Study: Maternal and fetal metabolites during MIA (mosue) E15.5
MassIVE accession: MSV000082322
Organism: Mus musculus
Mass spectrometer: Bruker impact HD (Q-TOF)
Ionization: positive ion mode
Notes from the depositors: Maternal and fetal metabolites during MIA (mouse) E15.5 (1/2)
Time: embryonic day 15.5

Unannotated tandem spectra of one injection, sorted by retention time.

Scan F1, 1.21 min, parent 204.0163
| M/Z | rel_int |
| :--- | :--- |
| 98.974 | 100 |
| 116.986 | 15 |
| 121.970 | 12 |
| 123.082 | 13 |
| 132.962 | 9 |
| 134.998 | 14 |
| 145.017 | 14 |
| 158.973 | 18 |
| 158.996 | 50 |
| 162.004 | 10 |
| 163.015 | 28 |
| 175.012 | 14 |
| 177.000 | 48 |
| 181.028 | 10 |
| 181.992 | 10 |
| 186.999 | 9 |
| 195.019 | 35 |
| 196.016 | 9 |

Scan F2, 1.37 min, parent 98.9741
| M/Z | rel_int |
| :--- | :--- |
| 84.924 | 5 |
| 98.974 | 100 |

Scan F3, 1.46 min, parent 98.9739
| M/Z | rel_int |
| :--- | :--- |
| 98.975 | 100 |

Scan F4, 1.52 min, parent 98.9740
| M/Z | rel_int |
| :--- | :--- |
| 98.949 | 2 |
| 98.974 | 100 |

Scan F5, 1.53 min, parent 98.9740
| M/Z | rel_int |
| :--- | :--- |
| 98.062 | 3 |
| 98.974 | 100 |

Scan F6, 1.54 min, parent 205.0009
| M/Z | rel_int |
| :--- | :--- |
| 98.975 | 100 |
| 116.977 | 20 |
| 119.957 | 12 |
| 125.986 | 12 |
| 134.995 | 25 |
| 145.003 | 19 |
| 154.959 | 13 |
| 158.016 | 11 |
| 158.987 | 33 |
| 159.006 | 17 |
| 163.018 | 31 |
| 165.023 | 11 |
| 176.097 | 23 |
| 176.977 | 20 |
| 177.005 | 37 |
| 180.997 | 21 |
| 195.015 | 70 |
| 205.002 | 18 |

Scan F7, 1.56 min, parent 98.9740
| M/Z | rel_int |
| :--- | :--- |
| 97.966 | 3 |
| 98.974 | 100 |
| 99.019 | 3 |

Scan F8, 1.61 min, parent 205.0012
| M/Z | rel_int |
| :--- | :--- |
| 98.974 | 100 |
| 101.029 | 9 |
| 116.983 | 16 |
| 132.955 | 29 |
| 134.996 | 22 |
| 142.957 | 11 |
| 157.974 | 9 |
| 158.013 | 15 |
| 158.971 | 29 |
| 158.998 | 48 |
| 162.993 | 19 |
| 163.018 | 16 |
| 164.043 | 10 |
| 177.001 | 32 |
| 181.004 | 18 |
| 181.029 | 14 |
| 186.996 | 9 |
| 195.013 | 39 |

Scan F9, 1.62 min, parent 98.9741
| M/Z | rel_int |
| :--- | :--- |
| 76.541 | 2 |
| 98.975 | 100 |

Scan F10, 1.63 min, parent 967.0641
| M/Z | rel_int |
| :--- | :--- |
| 677.982 | 16 |
| 737.822 | 9 |
| 752.679 | 12 |
| 761.148 | 9 |
| 771.297 | 8 |
| 790.009 | 20 |
| 798.811 | 9 |
| 804.785 | 11 |
| 819.916 | 8 |
| 822.754 | 9 |
| 828.235 | 11 |
| 867.926 | 9 |
| 869.876 | 10 |
| 921.944 | 24 |
| 922.011 | 100 |
| 922.908 | 10 |
| 923.013 | 31 |
| 924.018 | 8 |

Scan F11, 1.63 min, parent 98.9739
| M/Z | rel_int |
| :--- | :--- |
| 90.001 | 3 |
| 98.974 | 100 |

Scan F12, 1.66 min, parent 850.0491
| M/Z | rel_int |
| :--- | :--- |
| 245.930 | 4 |
| 248.914 | 7 |
| 268.921 | 5 |
| 304.926 | 5 |
| 319.928 | 7 |
| 431.940 | 4 |
| 436.938 | 4 |
| 451.945 | 4 |
| 453.968 | 5 |
| 534.031 | 4 |
| 543.961 | 6 |
| 655.986 | 5 |
| 675.978 | 5 |
| 808.001 | 100 |
| 809.014 | 17 |
| 809.907 | 5 |
| 810.979 | 6 |
| 850.042 | 41 |

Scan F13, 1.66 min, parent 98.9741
| M/Z | rel_int |
| :--- | :--- |
| 87.530 | 3 |
| 88.903 | 2 |
| 96.533 | 3 |
| 98.974 | 100 |

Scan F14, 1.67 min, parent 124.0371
| M/Z | rel_int |
| :--- | :--- |
| 80.047 | 5 |
| 96.045 | 4 |
| 98.987 | 5 |
| 124.038 | 100 |

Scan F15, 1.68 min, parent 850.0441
| M/Z | rel_int |
| :--- | :--- |
| 173.993 | 4 |
| 220.959 | 3 |
| 245.928 | 3 |
| 299.931 | 4 |
| 320.914 | 8 |
| 369.933 | 3 |
| 389.430 | 3 |
| 414.292 | 3 |
| 451.958 | 4 |
| 591.897 | 3 |
| 635.937 | 4 |
| 650.309 | 3 |
| 655.966 | 3 |
| 675.972 | 8 |
| 808.002 | 100 |
| 809.013 | 10 |
| 809.996 | 7 |
| 850.038 | 36 |

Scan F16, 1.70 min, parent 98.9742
| M/Z | rel_int |
| :--- | :--- |
| 98.973 | 100 |
| 99.041 | 3 |

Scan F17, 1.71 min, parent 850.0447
| M/Z | rel_int |
| :--- | :--- |
| 212.905 | 4 |
| 243.945 | 3 |
| 245.939 | 4 |
| 249.723 | 4 |
| 277.958 | 4 |
| 421.012 | 4 |
| 583.972 | 5 |
| 655.974 | 4 |
| 676.000 | 10 |
| 694.739 | 4 |
| 738.899 | 5 |
| 807.906 | 6 |
| 808.000 | 100 |
| 808.443 | 4 |
| 808.935 | 5 |
| 809.002 | 11 |
| 809.060 | 4 |
| 850.047 | 36 |

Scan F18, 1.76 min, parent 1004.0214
| M/Z | rel_int |
| :--- | :--- |
| 135.003 | 10 |
| 156.066 | 8 |
| 261.107 | 10 |
| 407.134 | 11 |
| 428.922 | 9 |
| 442.380 | 12 |
| 484.991 | 10 |
| 490.872 | 6 |
| 594.876 | 10 |
| 635.691 | 6 |
| 677.811 | 11 |
| 798.317 | 11 |
| 900.479 | 9 |
| 901.984 | 10 |
| 930.712 | 7 |
| 943.988 | 100 |
| 944.986 | 21 |
| 945.841 | 6 |

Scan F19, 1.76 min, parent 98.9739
| M/Z | rel_int |
| :--- | :--- |
| 98.058 | 3 |
| 98.877 | 5 |
| 98.974 | 100 |

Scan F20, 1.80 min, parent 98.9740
| M/Z | rel_int |
| :--- | :--- |
| 97.968 | 2 |
| 98.060 | 2 |
| 98.975 | 100 |

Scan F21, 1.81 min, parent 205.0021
| M/Z | rel_int |
| :--- | :--- |
| 98.974 | 100 |
| 103.970 | 5 |
| 116.984 | 22 |
| 140.000 | 7 |
| 144.019 | 7 |
| 158.959 | 7 |
| 158.993 | 25 |
| 159.954 | 5 |
| 160.955 | 7 |
| 161.991 | 7 |
| 162.991 | 13 |
| 163.018 | 11 |
| 165.012 | 5 |
| 174.106 | 5 |
| 177.004 | 55 |
| 178.982 | 5 |
| 187.116 | 10 |
| 195.016 | 28 |

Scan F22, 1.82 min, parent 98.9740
| M/Z | rel_int |
| :--- | :--- |
| 95.078 | 3 |
| 98.974 | 100 |

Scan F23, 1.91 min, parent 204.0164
| M/Z | rel_int |
| :--- | :--- |
| 98.974 | 100 |
| 102.965 | 14 |
| 115.020 | 15 |
| 116.983 | 24 |
| 120.982 | 16 |
| 126.969 | 14 |
| 134.993 | 19 |
| 140.004 | 25 |
| 144.981 | 24 |
| 158.976 | 36 |
| 158.996 | 65 |
| 162.993 | 32 |
| 163.017 | 65 |
| 176.983 | 54 |
| 177.002 | 49 |
| 180.999 | 16 |
| 181.025 | 17 |
| 195.013 | 78 |

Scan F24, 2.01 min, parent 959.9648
| M/Z | rel_int |
| :--- | :--- |
| 168.037 | 5 |
| 236.957 | 5 |
| 320.930 | 4 |
| 386.860 | 6 |
| 412.736 | 4 |
| 521.857 | 4 |
| 539.823 | 6 |
| 640.932 | 5 |
| 711.956 | 4 |
| 756.823 | 4 |
| 765.775 | 4 |
| 775.720 | 5 |
| 789.997 | 4 |
| 830.801 | 4 |
| 872.811 | 6 |
| 921.947 | 4 |
| 957.985 | 35 |
| 959.964 | 100 |

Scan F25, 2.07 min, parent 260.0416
| M/Z | rel_int |
| :--- | :--- |
| 98.975 | 39 |
| 134.996 | 17 |
| 138.987 | 10 |
| 140.004 | 16 |
| 154.040 | 11 |
| 158.008 | 34 |
| 158.996 | 64 |
| 170.994 | 10 |
| 176.932 | 17 |
| 176.973 | 10 |
| 177.007 | 100 |
| 177.954 | 11 |
| 195.020 | 66 |
| 200.979 | 10 |
| 218.027 | 13 |
| 219.023 | 18 |
| 237.029 | 29 |
| 255.042 | 12 |

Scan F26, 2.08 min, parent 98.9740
| M/Z | rel_int |
| :--- | :--- |
| 98.974 | 100 |

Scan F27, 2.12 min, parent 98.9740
| M/Z | rel_int |
| :--- | :--- |
| 98.974 | 100 |

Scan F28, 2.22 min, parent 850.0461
| M/Z | rel_int |
| :--- | :--- |
| 175.987 | 4 |
| 182.968 | 4 |
| 246.997 | 4 |
| 339.940 | 4 |
| 412.921 | 4 |
| 432.952 | 4 |
| 564.091 | 4 |
| 648.044 | 4 |
| 655.982 | 7 |
| 659.427 | 6 |
| 675.988 | 5 |
| 693.831 | 4 |
| 767.279 | 4 |
| 807.999 | 100 |
| 808.999 | 15 |
| 810.008 | 7 |
| 813.732 | 4 |
| 850.039 | 25 |

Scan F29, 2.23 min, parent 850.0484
| M/Z | rel_int |
| :--- | :--- |
| 125.993 | 5 |
| 231.274 | 6 |
| 248.913 | 5 |
| 317.923 | 5 |
| 348.973 | 9 |
| 419.255 | 5 |
| 499.846 | 7 |
| 536.746 | 6 |
| 563.956 | 8 |
| 583.985 | 8 |
| 610.256 | 5 |
| 675.971 | 14 |
| 677.010 | 7 |
| 743.161 | 6 |
| 807.470 | 7 |
| 807.999 | 100 |
| 808.995 | 5 |
| 850.043 | 38 |

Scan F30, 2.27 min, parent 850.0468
| M/Z | rel_int |
| :--- | :--- |
| 173.079 | 4 |
| 245.937 | 4 |
| 271.912 | 4 |
| 309.960 | 4 |
| 319.929 | 3 |
| 348.970 | 4 |
| 451.955 | 6 |
| 543.954 | 7 |
| 635.816 | 4 |
| 675.981 | 24 |
| 694.006 | 4 |
| 696.989 | 3 |
| 766.585 | 4 |
| 807.863 | 5 |
| 807.925 | 4 |
| 808.004 | 100 |
| 809.010 | 16 |
| 850.050 | 23 |
